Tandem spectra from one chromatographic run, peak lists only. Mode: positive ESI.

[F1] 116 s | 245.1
85.9, 0.038
158.0, 0.114
185.8, 0.051
199.1, 1.000
215.9, 0.044
216.9, 0.077
221.7, 0.791
223.7, 0.037
227.0, 0.054
229.9, 0.040
230.9, 0.034
238.0, 0.044
238.7, 0.039
239.3, 0.183

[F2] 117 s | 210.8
134.0, 0.279
134.7, 0.508
168.9, 0.202
172.6, 0.227
174.8, 0.166
179.0, 0.593
182.9, 0.451
192.9, 0.513
196.2, 0.180
196.8, 0.890
198.8, 0.230
200.5, 0.781
205.7, 0.331
210.8, 1.000

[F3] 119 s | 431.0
370.9, 0.097
394.8, 0.092
399.2, 0.153
406.1, 0.072
407.6, 1.000
408.7, 0.076
410.6, 0.116
412.4, 0.252
413.0, 0.096
416.6, 0.142
420.5, 0.059
423.5, 0.072
424.6, 0.374
425.3, 0.132

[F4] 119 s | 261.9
116.8, 0.117
177.4, 0.117
202.0, 0.461
216.1, 0.132
229.8, 0.417
231.6, 0.370
233.9, 0.247
238.7, 0.471
243.8, 1.000
245.0, 0.120
247.1, 0.163
247.9, 0.329
256.5, 0.366
261.6, 0.274

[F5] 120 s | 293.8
217.2, 0.404
217.9, 0.525
230.1, 0.201
234.0, 0.980
258.1, 0.218
261.0, 0.218
262.3, 0.206
270.7, 1.000
275.0, 0.739
276.1, 0.590
278.2, 0.214
283.4, 0.219
288.6, 0.357
293.7, 0.726

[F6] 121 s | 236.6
100.0, 0.073
144.0, 0.173
190.8, 0.106
205.1, 0.067
208.9, 0.120
213.0, 0.179
213.7, 0.504
218.3, 0.165
219.1, 0.092
222.7, 1.000
226.8, 0.118
230.8, 0.199
231.6, 0.938
236.8, 0.076

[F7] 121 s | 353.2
192.1, 0.072
256.8, 0.067
276.6, 0.129
292.6, 0.178
293.5, 0.074
294.4, 0.067
309.0, 0.092
320.7, 0.089
329.6, 1.000
330.8, 0.070
335.0, 0.209
338.6, 0.221
346.4, 0.166
347.2, 0.546

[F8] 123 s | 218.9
101.9, 0.016
124.9, 0.267
142.6, 1.000
146.9, 0.014
158.9, 0.014
172.9, 0.024
176.6, 0.032
190.8, 0.045
195.7, 0.109
200.9, 0.029
212.9, 0.050
213.6, 0.255
218.6, 0.039

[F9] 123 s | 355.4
284.7, 0.214
294.7, 0.122
312.2, 0.151
314.5, 0.152
318.9, 0.130
323.1, 0.133
326.6, 0.218
331.7, 1.000
332.7, 0.136
336.2, 0.196
337.1, 0.462
348.9, 0.208
349.6, 0.190
350.5, 0.144

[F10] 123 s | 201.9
83.9, 0.108
120.7, 0.099
141.9, 1.000
145.9, 0.112
155.9, 0.159
169.9, 0.283
173.9, 0.197
177.3, 0.102
178.6, 0.625
184.1, 0.559
187.8, 0.281
192.8, 0.334
199.1, 0.152
201.7, 0.306

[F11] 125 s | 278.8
135.8, 0.214
137.0, 0.261
202.8, 0.200
216.9, 0.252
218.4, 0.395
219.0, 0.385
246.8, 0.329
250.4, 0.623
255.7, 0.547
260.3, 0.384
261.1, 1.000
273.5, 0.435
275.4, 0.303
278.7, 0.818

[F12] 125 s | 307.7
136.9, 0.105
231.8, 0.307
246.6, 0.215
247.7, 1.000
276.1, 0.101
278.7, 0.098
283.7, 0.112
284.8, 0.290
289.1, 0.185
290.1, 0.184
292.9, 0.125
293.8, 0.617
301.9, 0.108
302.6, 0.177

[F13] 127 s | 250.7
188.2, 0.167
190.9, 0.326
192.7, 0.125
206.9, 0.136
219.2, 0.126
220.9, 0.148
226.9, 0.262
227.8, 1.000
232.2, 0.310
233.0, 0.426
236.6, 0.136
244.8, 0.178
245.6, 0.411
250.5, 0.228

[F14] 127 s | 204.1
85.7, 0.101
127.7, 0.065
143.9, 0.109
147.8, 0.075
157.9, 0.387
172.0, 0.065
175.2, 0.143
175.8, 1.000
180.6, 0.141
185.9, 0.151
193.0, 0.260
193.7, 0.302
198.6, 0.920
199.7, 0.111

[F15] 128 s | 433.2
356.6, 0.194
363.2, 0.148
372.5, 0.193
374.0, 0.215
387.1, 0.118
396.9, 0.269
401.1, 0.130
408.9, 0.284
409.7, 1.000
411.1, 0.173
414.4, 0.277
415.1, 0.272
426.4, 0.134
427.3, 0.170

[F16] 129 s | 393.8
244.1, 0.080
293.5, 0.017
369.7, 1.000
370.7, 0.342
379.6, 0.012
382.0, 0.011
382.8, 0.026
384.1, 0.024
384.9, 0.017
386.9, 0.682
388.3, 0.112

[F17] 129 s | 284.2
207.8, 0.344
208.9, 0.047
224.0, 0.046
225.3, 0.304
239.2, 0.041
252.0, 0.063
255.8, 0.140
257.5, 0.051
260.6, 1.000
261.6, 0.055
266.0, 0.269
267.1, 0.054
277.6, 0.049
278.3, 0.176

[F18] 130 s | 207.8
130.8, 0.143
137.9, 0.085
148.0, 0.831
148.9, 0.123
166.9, 0.098
170.9, 0.078
176.3, 0.197
179.8, 0.146
184.9, 0.208
190.1, 0.136
193.0, 0.130
198.6, 0.076
202.0, 0.100
202.7, 1.000

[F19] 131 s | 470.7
445.7, 0.141
446.6, 1.000
447.6, 0.547
448.6, 0.010
460.0, 0.011
460.7, 0.015
461.6, 0.063
462.3, 0.056
463.0, 0.109
463.9, 0.217
465.2, 0.044

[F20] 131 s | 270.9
177.0, 0.288
192.9, 0.763
194.0, 0.062
194.7, 0.385
210.0, 0.477
210.7, 1.000
212.7, 0.052
235.0, 0.203
238.6, 0.221
244.7, 0.071
247.7, 0.498
252.0, 0.112
252.8, 0.380
270.8, 0.109

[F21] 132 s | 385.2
324.4, 0.355
325.4, 0.275
344.5, 0.204
360.2, 0.376
361.5, 0.515
362.7, 0.222
365.9, 0.177
367.1, 0.398
368.0, 0.399
370.6, 1.000
371.8, 0.501
379.9, 0.200
382.3, 0.185
383.4, 0.263

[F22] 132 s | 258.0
181.7, 0.287
198.2, 0.113
199.1, 0.107
199.7, 0.305
215.3, 0.111
217.1, 0.109
226.0, 0.181
233.5, 0.106
234.7, 1.000
240.0, 0.454
243.3, 0.133
251.7, 0.187
252.5, 0.383
254.5, 0.182

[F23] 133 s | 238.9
83.9, 0.108
160.5, 0.102
179.0, 0.189
202.8, 0.162
206.9, 0.132
210.8, 0.155
213.7, 0.093
214.8, 0.106
215.8, 0.769
220.9, 0.684
224.5, 0.145
228.4, 0.139
232.8, 0.139
233.6, 1.000

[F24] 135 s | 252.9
175.2, 0.155
176.9, 0.212
192.9, 0.329
194.6, 0.123
212.6, 0.130
220.3, 0.146
221.0, 0.364
224.5, 0.230
234.9, 0.914
238.4, 1.000
242.5, 0.193
247.6, 0.155
249.4, 0.179
252.9, 0.279

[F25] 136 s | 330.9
217.0, 0.254
236.4, 0.135
237.0, 0.974
252.4, 0.139
254.6, 0.523
270.7, 0.426
272.3, 0.116
288.3, 0.152
295.2, 0.131
299.1, 0.176
307.7, 1.000
312.8, 0.406
316.7, 0.104
325.3, 0.601

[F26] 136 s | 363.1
268.9, 0.131
286.4, 0.140
302.5, 0.168
317.0, 0.128
319.6, 0.138
320.3, 0.175
334.8, 0.130
338.5, 0.117
339.1, 0.277
339.7, 1.000
345.1, 0.258
348.0, 0.105
354.3, 0.119
357.0, 0.180

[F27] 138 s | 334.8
192.0, 0.061
258.4, 0.096
274.4, 0.031
275.7, 0.051
276.6, 0.073
278.4, 0.041
292.8, 0.049
311.6, 1.000
316.0, 0.041
317.0, 0.068
325.8, 0.045
328.8, 0.030
329.6, 0.064
334.8, 0.044

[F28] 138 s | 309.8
233.8, 0.193
248.7, 0.204
249.7, 0.589
264.0, 0.307
273.7, 0.245
278.0, 0.330
281.4, 0.214
286.8, 0.624
291.2, 0.242
292.0, 0.531
300.0, 0.311
301.3, 0.195
304.5, 0.235
309.6, 1.000

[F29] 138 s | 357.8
254.3, 0.333
281.2, 0.145
290.0, 0.176
297.9, 0.163
321.9, 0.167
329.8, 0.332
334.7, 1.000
338.9, 0.276
339.9, 0.177
342.0, 0.257
343.0, 0.135
351.8, 0.118
352.5, 0.226
357.7, 0.179

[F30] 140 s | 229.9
115.8, 0.430
116.8, 0.458
135.9, 0.921
153.6, 0.694
159.9, 0.284
162.0, 1.000
173.9, 0.223
198.0, 0.369
201.6, 0.226
205.6, 0.252
206.7, 0.345
212.1, 0.408
224.6, 0.826
229.6, 0.357

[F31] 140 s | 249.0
172.7, 0.110
176.6, 0.068
187.0, 0.217
188.8, 0.319
190.7, 0.083
202.8, 0.061
219.0, 0.098
220.5, 0.099
225.7, 1.000
231.0, 0.273
232.2, 0.052
242.5, 0.093
243.5, 0.268
248.7, 0.065

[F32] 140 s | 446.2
349.5, 0.192
351.5, 0.147
369.0, 0.229
385.2, 0.149
404.5, 0.228
405.6, 0.153
409.8, 0.163
422.6, 1.000
425.1, 0.333
427.1, 0.151
428.1, 0.490
439.3, 0.268
440.1, 0.522
441.0, 0.129

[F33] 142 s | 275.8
181.8, 0.279
188.1, 0.248
215.0, 0.258
217.1, 0.235
230.0, 0.571
240.0, 0.896
243.3, 0.246
247.5, 0.790
252.7, 0.619
257.8, 1.000
264.8, 0.234
265.6, 0.434
270.6, 0.241
271.9, 0.334

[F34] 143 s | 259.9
111.9, 1.000
112.9, 0.232
190.1, 0.138
199.7, 0.500
200.7, 0.213
203.8, 0.203
214.1, 0.136
219.5, 0.158
228.1, 0.338
236.8, 0.670
242.0, 0.810
243.1, 0.171
250.4, 0.198
257.0, 0.190

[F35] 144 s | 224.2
104.9, 0.034
146.7, 0.055
163.9, 0.120
164.8, 0.164
178.0, 0.074
178.9, 0.034
181.9, 0.047
182.8, 0.040
191.9, 0.092
200.8, 0.312
206.0, 0.134
209.8, 0.030
214.7, 0.075
218.7, 1.000

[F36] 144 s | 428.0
310.6, 0.013
328.3, 0.010
351.5, 0.017
381.9, 0.010
404.6, 1.000
408.9, 0.010
410.0, 0.010
418.0, 0.012
418.9, 0.047
420.1, 0.029
421.1, 0.101
422.0, 0.161

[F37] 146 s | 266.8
134.9, 0.082
180.8, 0.094
190.6, 0.094
206.6, 0.076
207.6, 0.129
208.7, 0.161
221.3, 0.086
235.0, 0.381
243.2, 0.316
243.8, 0.562
246.6, 0.092
248.7, 0.483
252.5, 1.000
266.6, 0.296

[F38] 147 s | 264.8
117.0, 0.033
119.9, 0.051
183.3, 0.072
183.9, 0.056
191.5, 0.076
205.0, 0.044
225.4, 0.072
233.2, 0.047
236.8, 0.060
241.6, 1.000
246.2, 0.079
247.0, 0.129
255.7, 0.206
264.8, 0.037

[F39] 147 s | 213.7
125.8, 0.019
140.8, 0.037
143.8, 0.021
157.7, 1.000
168.0, 0.034
170.1, 0.042
181.0, 0.042
185.5, 0.032
190.9, 0.040
195.1, 0.019
196.0, 0.119
201.6, 0.040
208.8, 0.656
213.8, 0.051

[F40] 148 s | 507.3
410.4, 0.061
413.0, 0.033
461.1, 0.021
464.0, 0.047
465.5, 0.025
478.3, 0.045
482.3, 0.076
483.5, 1.000
484.7, 0.307
490.3, 0.038
492.2, 0.020
499.2, 0.026
500.1, 0.082
500.8, 0.105

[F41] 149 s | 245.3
83.8, 0.012
85.9, 0.044
101.8, 0.016
158.0, 0.106
186.0, 0.013
199.1, 1.000
200.1, 0.035
221.7, 0.116
239.4, 0.021

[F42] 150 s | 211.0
104.7, 0.257
123.0, 0.218
140.8, 0.241
155.1, 0.312
165.0, 0.580
173.5, 0.348
187.8, 0.254
190.7, 0.257
192.9, 1.000
199.4, 0.521
200.8, 0.206
205.6, 0.464
208.6, 0.511
210.6, 0.444

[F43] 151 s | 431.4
370.1, 0.080
370.8, 0.088
371.8, 0.081
406.8, 0.106
407.6, 1.000
408.6, 0.709
410.4, 0.055
412.0, 0.056
413.0, 0.077
421.2, 0.057
423.3, 0.122
424.5, 0.238
425.2, 0.231
425.9, 0.083

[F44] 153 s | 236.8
150.9, 0.061
160.6, 0.178
190.9, 0.118
195.0, 0.095
195.7, 0.056
213.0, 0.112
213.6, 0.938
219.0, 0.109
226.7, 0.057
229.8, 0.102
230.8, 0.169
231.6, 1.000
233.8, 0.083
236.7, 0.143

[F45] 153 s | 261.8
132.2, 0.184
134.0, 0.131
180.1, 0.114
202.1, 1.000
205.1, 0.154
212.2, 0.187
215.9, 0.346
230.3, 0.255
233.9, 0.313
237.5, 0.154
238.7, 0.654
243.0, 0.231
244.0, 0.500
256.4, 0.133

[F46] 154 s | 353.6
276.5, 0.190
292.7, 0.473
293.8, 0.157
295.4, 0.153
317.0, 0.197
329.7, 0.972
330.7, 1.000
335.1, 0.289
336.1, 0.252
338.4, 0.155
342.4, 0.145
346.8, 0.337
347.6, 0.395
348.4, 0.607

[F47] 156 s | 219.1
101.9, 0.014
119.7, 0.011
124.8, 0.268
142.6, 1.000
176.6, 0.021
190.7, 0.028
195.8, 0.136
201.0, 0.013
213.1, 0.065
213.7, 0.238

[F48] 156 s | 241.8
162.3, 0.440
172.0, 0.294
182.8, 0.434
183.9, 0.297
201.6, 0.688
210.0, 0.614
215.9, 0.319
218.7, 0.667
224.0, 0.888
225.1, 0.834
230.6, 0.520
231.8, 0.678
235.9, 0.486
241.9, 1.000

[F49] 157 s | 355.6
258.7, 0.097
278.6, 0.194
284.8, 0.389
294.6, 0.092
313.5, 0.160
322.8, 0.154
326.3, 0.112
331.6, 1.000
332.8, 0.175
337.2, 0.131
337.9, 0.156
343.3, 0.120
349.3, 0.217
350.6, 0.140

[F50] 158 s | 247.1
199.0, 0.044
200.2, 0.016
201.1, 0.084
218.8, 0.069
223.7, 1.000
224.8, 0.206
228.9, 0.018
229.9, 0.015
232.6, 0.035
235.4, 0.016
240.4, 0.065
241.4, 0.245
242.6, 0.037
246.8, 0.025

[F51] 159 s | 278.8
204.6, 0.810
218.2, 0.116
219.1, 0.239
220.5, 0.177
247.2, 0.158
250.3, 0.143
251.0, 0.289
255.6, 1.000
260.8, 0.346
262.5, 0.117
266.9, 0.223
267.9, 0.155
269.7, 0.146
278.6, 0.727

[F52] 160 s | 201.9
101.8, 0.171
142.0, 1.000
153.1, 0.214
160.0, 0.260
169.9, 0.418
172.2, 0.194
173.8, 0.516
178.6, 0.589
183.9, 0.802
189.7, 0.969
192.7, 0.605
196.7, 0.353
199.6, 0.248
201.5, 0.480

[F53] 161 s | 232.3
160.3, 0.390
172.0, 0.783
175.7, 0.601
176.9, 0.422
186.1, 0.371
189.1, 0.304
190.4, 0.415
203.8, 0.333
214.2, 0.524
215.1, 0.389
217.0, 1.000
218.9, 0.530
222.5, 0.506
226.5, 0.351

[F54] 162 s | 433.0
356.6, 0.129
372.6, 0.127
374.4, 0.141
382.4, 0.102
387.1, 0.092
390.1, 0.110
396.8, 0.098
397.5, 0.090
401.1, 0.111
409.6, 1.000
414.0, 0.221
414.9, 0.255
426.0, 0.085
427.0, 0.338

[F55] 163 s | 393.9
244.2, 0.515
293.5, 0.010
294.4, 0.014
369.8, 0.143
370.7, 1.000
375.1, 0.011
383.1, 0.011
383.8, 0.014
384.8, 0.020
386.0, 0.065
386.7, 0.025
387.3, 0.237
388.2, 0.269
393.6, 0.018

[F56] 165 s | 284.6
208.2, 0.304
208.9, 0.383
223.3, 0.292
224.2, 0.489
235.1, 0.219
252.9, 0.248
256.8, 0.605
260.7, 1.000
261.8, 0.244
263.9, 0.223
266.0, 0.478
266.9, 0.472
272.7, 0.309
284.5, 0.445

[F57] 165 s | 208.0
120.9, 0.046
130.9, 0.053
133.9, 0.083
137.9, 0.054
144.0, 0.174
148.0, 1.000
149.0, 0.273
162.0, 0.046
180.0, 0.096
184.8, 0.172
190.0, 0.222
190.9, 0.051
202.6, 0.805
207.7, 0.110

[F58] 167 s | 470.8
445.9, 0.074
446.7, 0.470
447.6, 1.000
460.6, 0.011
461.5, 0.028
462.4, 0.048
463.1, 0.084
463.8, 0.109
464.4, 0.070
465.0, 0.084

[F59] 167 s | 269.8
138.1, 0.456
167.1, 0.284
210.7, 0.294
238.0, 0.518
242.0, 0.579
246.4, 1.000
247.0, 0.320
249.5, 0.359
251.3, 0.578
252.2, 0.892
252.9, 0.283
259.9, 0.213
264.6, 0.526
266.6, 0.530

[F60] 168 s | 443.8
347.3, 0.205
384.7, 0.234
385.5, 0.177
393.9, 0.088
419.6, 0.233
420.7, 1.000
422.1, 0.149
423.3, 0.480
424.4, 0.268
425.1, 0.631
426.2, 0.122
436.8, 0.169
437.6, 0.149
438.4, 0.186

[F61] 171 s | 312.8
204.8, 0.023
213.5, 0.012
289.6, 1.000
294.2, 0.012
305.5, 0.018
306.6, 0.240
307.4, 0.770
312.7, 0.048

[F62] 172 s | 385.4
289.7, 0.329
325.0, 0.325
325.6, 0.251
356.4, 0.279
358.1, 0.564
361.6, 1.000
362.9, 0.293
366.7, 0.634
367.4, 0.334
368.2, 0.256
370.5, 0.312
371.3, 0.295
379.2, 0.291
382.2, 0.232

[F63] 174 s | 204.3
85.8, 0.170
144.0, 0.076
157.9, 1.000
172.0, 0.067
175.8, 0.288
176.8, 0.070
180.7, 0.072
185.9, 0.078
192.1, 0.085
193.2, 0.082
193.9, 0.160
198.7, 0.738
199.8, 0.223
200.8, 0.067

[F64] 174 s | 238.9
142.9, 0.135
160.7, 0.071
179.0, 0.244
184.9, 0.074
192.9, 0.095
196.4, 0.136
206.9, 0.144
213.2, 0.105
215.7, 0.581
220.9, 0.519
228.5, 0.171
232.7, 0.275
233.6, 1.000
238.7, 0.406

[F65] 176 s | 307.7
208.1, 0.202
231.7, 0.345
238.2, 0.179
247.0, 0.270
247.9, 0.265
261.0, 0.236
275.0, 0.336
279.0, 0.542
282.5, 0.212
284.7, 1.000
289.0, 0.355
290.0, 0.441
293.6, 0.242
302.5, 0.984

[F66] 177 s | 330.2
199.1, 0.237
212.8, 0.258
236.9, 0.606
261.9, 0.242
269.8, 0.339
288.8, 0.298
294.2, 0.283
298.2, 0.251
299.0, 0.252
306.5, 1.000
307.7, 0.795
311.9, 0.733
315.8, 0.275
324.4, 0.485

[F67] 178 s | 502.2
404.2, 0.041
441.2, 0.043
441.9, 0.076
455.8, 0.048
459.2, 0.060
463.7, 0.051
474.5, 0.055
478.6, 1.000
481.1, 0.043
483.2, 0.303
484.3, 0.060
495.3, 0.112
496.2, 0.073
501.8, 0.042

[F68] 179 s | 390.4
291.5, 0.018
367.7, 1.000
380.7, 0.013
384.6, 0.511
385.5, 0.102

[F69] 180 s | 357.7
296.6, 0.665
297.8, 0.655
299.8, 0.375
326.2, 0.457
330.1, 0.413
334.8, 0.891
338.4, 0.688
339.2, 0.687
340.2, 0.496
341.1, 0.380
345.8, 0.377
352.1, 1.000
354.7, 0.749
357.4, 0.617

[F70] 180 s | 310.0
229.0, 0.180
244.9, 0.109
249.9, 0.219
252.0, 0.137
264.0, 0.329
274.2, 0.198
278.2, 0.153
286.1, 0.113
286.9, 0.608
292.0, 0.153
295.8, 0.107
298.2, 0.182
304.4, 0.179
309.9, 1.000

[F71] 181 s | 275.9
215.8, 0.195
217.5, 0.208
229.9, 0.413
238.0, 0.389
239.9, 1.000
245.6, 0.443
247.5, 0.358
248.1, 0.344
252.6, 0.384
257.4, 0.180
258.0, 0.482
259.2, 0.163
270.3, 0.210
275.6, 0.462

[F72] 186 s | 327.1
250.9, 0.028
298.8, 0.018
303.1, 0.206
303.7, 1.000
308.6, 0.011
319.9, 0.028
321.1, 0.128

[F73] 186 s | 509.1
395.3, 0.116
411.8, 0.096
412.9, 0.096
432.9, 0.075
448.9, 0.070
479.2, 0.072
485.0, 0.499
485.8, 1.000
486.7, 0.072
490.0, 0.204
491.1, 0.142
501.9, 0.089
502.9, 0.142
507.3, 0.069

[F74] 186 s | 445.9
351.8, 0.150
368.1, 0.061
369.2, 0.099
404.3, 0.041
410.1, 0.051
413.1, 0.045
422.6, 0.255
424.8, 0.041
426.8, 0.093
427.5, 0.051
438.9, 0.053
439.9, 0.092
440.5, 0.065
445.5, 1.000

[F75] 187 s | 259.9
111.9, 1.000
112.9, 0.166
129.7, 0.178
172.1, 0.103
199.9, 0.341
201.4, 0.151
219.7, 0.112
228.0, 0.149
236.6, 0.159
241.1, 0.111
242.4, 0.114
247.0, 0.106
254.6, 0.210
259.7, 0.107

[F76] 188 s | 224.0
127.7, 0.030
145.4, 0.030
153.9, 0.037
164.9, 0.052
167.9, 0.059
178.1, 0.042
192.0, 0.042
193.0, 0.027
200.4, 0.044
201.0, 0.169
205.8, 0.093
212.0, 0.065
218.7, 0.322
223.8, 1.000

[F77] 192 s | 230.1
116.0, 0.163
135.9, 0.266
141.9, 0.256
153.6, 0.294
159.9, 0.259
162.0, 1.000
183.8, 0.160
197.9, 0.256
206.7, 0.440
212.0, 0.383
213.1, 0.133
215.9, 0.098
218.3, 0.115
224.5, 0.379

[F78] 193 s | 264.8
116.0, 0.159
116.8, 0.121
135.9, 0.104
183.5, 0.607
191.8, 0.120
219.3, 0.093
225.2, 0.135
233.1, 0.150
234.3, 0.116
235.6, 0.122
241.7, 1.000
246.2, 0.201
247.0, 0.176
255.8, 0.434

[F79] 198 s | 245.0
85.7, 0.086
150.9, 0.126
157.9, 0.083
168.7, 0.074
184.8, 0.077
197.1, 0.048
199.1, 0.808
214.7, 0.068
221.6, 1.000
227.1, 0.073
230.1, 0.092
230.8, 0.052
238.7, 0.083
239.4, 0.206

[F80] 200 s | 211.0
85.8, 0.572
141.2, 0.247
155.0, 0.425
165.1, 0.378
168.8, 0.329
174.9, 0.437
179.0, 0.295
183.0, 0.523
187.9, 0.459
193.0, 1.000
198.3, 0.267
205.0, 0.242
205.7, 0.327
211.1, 0.292

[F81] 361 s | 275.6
187.6, 0.122
188.2, 0.057
219.1, 0.072
232.1, 0.114
238.1, 0.499
239.3, 0.195
240.0, 1.000
244.1, 0.099
246.2, 0.052
247.9, 0.050
248.8, 0.049
249.8, 0.083
257.3, 0.204
258.1, 0.135

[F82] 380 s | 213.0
95.0, 0.311
121.0, 0.188
124.9, 0.190
134.9, 0.309
138.9, 0.243
143.0, 0.163
149.0, 0.227
163.0, 0.918
171.1, 0.919
177.1, 1.000
180.9, 0.380
185.0, 0.809
195.0, 0.971
197.9, 0.405

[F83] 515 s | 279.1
104.9, 0.022
148.9, 0.158
187.2, 0.011
204.6, 1.000
233.1, 0.022
241.1, 0.013
260.8, 0.301
261.9, 0.011
264.1, 0.013
270.1, 0.012

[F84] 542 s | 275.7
136.0, 0.058
145.0, 0.066
175.8, 0.072
202.1, 0.060
218.0, 0.067
218.7, 0.093
230.0, 0.201
238.0, 0.321
239.9, 1.000
248.1, 0.183
258.0, 0.568
261.2, 0.172
263.8, 0.199
266.6, 0.083

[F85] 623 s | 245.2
142.0, 0.280
150.8, 0.538
168.1, 0.212
168.9, 0.395
186.2, 0.493
187.1, 0.458
189.0, 0.279
199.2, 0.416
202.1, 0.884
212.9, 0.243
217.0, 0.768
218.1, 0.394
224.6, 0.234
227.1, 1.000

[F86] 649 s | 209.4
108.9, 0.307
122.8, 0.095
126.9, 1.000
127.9, 0.074
135.0, 0.064
138.9, 0.105
149.0, 0.039
152.8, 0.255
165.1, 0.047
167.0, 0.063
173.0, 0.058
181.1, 0.082
191.0, 0.522
195.2, 0.046

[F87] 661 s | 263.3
93.0, 0.238
127.7, 0.195
130.8, 0.346
153.0, 0.303
160.9, 0.226
175.0, 0.312
207.2, 0.496
214.1, 0.187
217.1, 0.263
231.2, 0.250
232.0, 0.236
235.0, 0.292
244.9, 1.000
246.0, 0.211

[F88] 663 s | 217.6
129.7, 0.616
132.1, 0.307
147.1, 0.362
154.9, 0.382
157.1, 0.422
158.0, 0.323
171.1, 0.298
189.8, 1.000
199.0, 0.747
199.9, 0.308
202.1, 0.468
203.2, 0.329
208.1, 0.389
208.7, 0.205

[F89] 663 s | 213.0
82.8, 0.066
121.0, 0.041
129.0, 0.052
155.1, 0.038
157.0, 0.043
163.1, 0.041
166.9, 0.052
170.9, 0.066
177.1, 0.136
178.7, 0.101
181.0, 0.043
185.1, 0.149
195.1, 1.000
204.2, 0.079

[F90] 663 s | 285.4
159.9, 0.101
213.2, 0.086
222.9, 0.107
225.1, 0.230
226.1, 0.181
229.0, 0.096
236.3, 0.169
242.6, 0.136
244.4, 0.113
253.1, 0.207
257.0, 0.152
267.0, 1.000
268.0, 0.164
271.1, 0.134

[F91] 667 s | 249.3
105.0, 0.237
122.1, 0.209
137.0, 0.207
141.2, 0.325
171.0, 0.305
176.3, 0.444
178.1, 0.225
190.3, 0.235
193.2, 1.000
213.7, 0.222
230.9, 0.770
231.9, 0.242
234.1, 0.608
235.3, 0.371

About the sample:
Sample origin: Hyalidium penicilliforme
Instrument: LTQ Advantage Max spectrometer
Study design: Cyanobacterial strains identified as Hyalidium penicilliforme were profiled by mass spectrometry, apparently for molecular networking.
Sample: method: LTQ Advantage Max
Project: Cyanobacteria, Hyalidium penicilliforme
